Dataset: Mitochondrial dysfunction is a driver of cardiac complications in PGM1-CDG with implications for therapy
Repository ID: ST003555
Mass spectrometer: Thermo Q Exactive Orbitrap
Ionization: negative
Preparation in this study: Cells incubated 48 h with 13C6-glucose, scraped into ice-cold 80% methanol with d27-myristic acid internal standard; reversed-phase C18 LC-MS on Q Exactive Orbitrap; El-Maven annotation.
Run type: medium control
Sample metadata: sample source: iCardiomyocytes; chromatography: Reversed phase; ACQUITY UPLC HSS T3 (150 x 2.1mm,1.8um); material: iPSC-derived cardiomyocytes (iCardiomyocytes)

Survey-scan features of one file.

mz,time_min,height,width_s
269.088,20.39,6.1e6,133
96.960,20.39,5.4e5,115
215.184,20.42,4.0e5,111
256.228,20.44,1.5e6,25
298.238,20.46,5.5e5,26
168.067,20.51,9.5e5,62
271.085,20.51,4.0e5,130
270.091,20.52,5.3e5,132
147.030,20.53,1.1e6,3
352.158,20.56,2.2e6,103
250.108,20.58,6.8e5,25
87.009,20.59,7.9e6,398
224.129,20.59,2.3e6,57
144.103,20.59,1.2e6,69
116.921,20.65,4.2e6,6
145.087,20.65,3.4e6,212
399.323,20.66,1.6e6,45
339.301,20.70,4.0e5,42
296.186,20.73,5.2e5,25
290.197,20.73,4.6e5,35
287.197,20.83,4.6e5,58
197.118,20.84,4.8e5,37
161.107,20.86,1.1e6,20
369.176,20.88,9.1e5,27
499.412,20.88,7.2e5,21
241.106,20.89,3.3e6,21
388.270,20.89,5.1e5,25
319.212,20.90,2.0e6,13
159.107,20.90,9.8e5,10
341.194,20.91,5.5e5,12
323.108,20.91,4.1e5,22
141.092,20.93,1.0e7,12
142.124,20.93,4.9e6,6
227.090,20.96,4.1e5,30
143.127,21.00,5.9e5,17
186.114,21.01,4.3e6,31
142.124,21.05,6.8e6,13
187.117,21.06,4.2e5,26
240.124,21.09,4.7e5,3
130.944,21.13,1.2e7,15
184.098,21.13,4.0e6,20
256.119,21.20,6.3e5,71
240.124,21.20,4.7e5,20
286.238,21.36,3.5e6,32
243.124,21.36,4.0e5,18
157.087,21.41,1.2e7,6
113.097,21.47,3.9e6,22
143.071,21.47,2.5e6,20
212.166,21.47,1.5e6,29
239.090,21.47,7.5e5,17
464.105,21.49,6.6e5,74
326.197,21.50,7.1e5,27
207.012,21.53,1.4e6,13
147.030,21.58,4.4e5,23
214.108,21.59,1.1e6,43
240.124,21.61,1.1e6,8
130.087,21.63,6.2e5,96
147.030,21.63,4.7e5,3
116.929,21.67,9.5e6,46
252.124,21.68,5.5e5,26
116.929,21.73,9.7e6,9
240.124,21.73,2.7e6,17
147.030,21.73,5.8e5,7
173.082,21.76,4.6e6,18
216.124,21.76,1.6e6,17
286.166,21.77,1.9e6,24
271.155,21.80,9.9e5,24
184.098,21.80,8.7e6,15
115.922,21.80,7.9e5,3
87.046,21.80,5.8e5,3
200.129,21.86,2.5e6,36
172.106,21.87,5.0e5,22
147.030,21.90,6.7e5,15
352.158,21.91,9.9e5,90
240.070,21.91,7.5e5,12
422.203,21.91,5.5e5,14
171.103,21.92,5.3e6,23
128.108,21.92,2.9e6,17
371.254,21.92,4.2e5,16
168.103,21.93,6.8e5,33
213.133,21.94,6.4e6,14
116.929,21.95,1.0e7,11
198.114,21.95,2.1e6,40
240.124,21.95,1.3e6,9
294.132,21.95,1.0e6,14
228.088,21.95,4.1e5,15
441.297,21.99,1.9e6,14
192.139,21.99,8.0e5,20
268.192,22.00,4.3e5,21
388.270,22.01,8.2e5,23
157.106,22.02,2.0e6,20
264.137,22.02,8.0e5,22
317.207,22.03,1.1e6,20
219.143,22.04,7.9e5,177
147.030,22.04,6.5e5,12
274.166,22.07,2.5e6,26
316.176,22.07,6.7e5,31
332.207,22.07,3.7e5,24
209.118,22.08,6.4e5,21
204.124,22.08,4.6e5,137
